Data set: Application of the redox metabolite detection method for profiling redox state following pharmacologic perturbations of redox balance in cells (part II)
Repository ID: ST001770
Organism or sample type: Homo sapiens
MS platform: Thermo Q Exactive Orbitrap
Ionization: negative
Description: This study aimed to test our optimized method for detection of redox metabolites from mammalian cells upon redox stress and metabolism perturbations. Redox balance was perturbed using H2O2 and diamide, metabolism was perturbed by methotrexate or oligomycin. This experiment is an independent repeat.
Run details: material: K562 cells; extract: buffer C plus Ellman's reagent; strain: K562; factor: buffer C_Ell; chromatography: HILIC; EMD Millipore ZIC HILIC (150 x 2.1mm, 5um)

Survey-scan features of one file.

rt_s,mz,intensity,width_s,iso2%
388,464.917,1.9e5,11,-
388,586.994,1.3e5,10,-
389,144.030,9.8e5,11,-
389,121.051,6.3e5,17,-
389,336.058,4.1e5,7,-
389,136.041,4.0e5,9,-
389,471.951,2.8e5,7,-
389,391.034,2.5e5,12,-
389,449.969,2.5e5,6,-
389,137.025,1.4e5,9,-
389,283.069,1.1e5,12,-
389,322.905,8.1e4,4,-
389,390.038,7.2e4,6,-
389,244.008,6.7e4,4,-
389,257.067,6.7e4,6,-
389,318.047,6.1e4,4,-
390,253.032,1.4e5,11,-
391,146.966,7.3e5,7,-
391,116.035,7.2e5,13,-
391,74.025,3.8e5,11,-
391,138.986,3.6e5,28,-
391,135.971,3.0e5,108,-
391,203.020,3.0e5,11,-
391,104.035,1.7e5,9,-
391,118.005,1.7e5,113,-
391,115.040,1.7e5,119,-
391,273.077,1.3e5,8,-
391,202.120,1.3e5,11,-
391,204.086,1.2e5,11,-
391,350.976,1.1e5,25,-
391,256.094,9.7e4,10,-
391,279.233,8.8e4,12,-
391,556.929,8.7e4,4,-
391,110.025,7.4e4,41,-
391,273.977,7.3e4,11,-
391,91.029,6.9e4,13,-
391,283.078,6.0e4,8,-
392,501.925,8.6e4,5,-
393,231.024,3.1e5,8,-
393,229.987,2.4e5,25,14
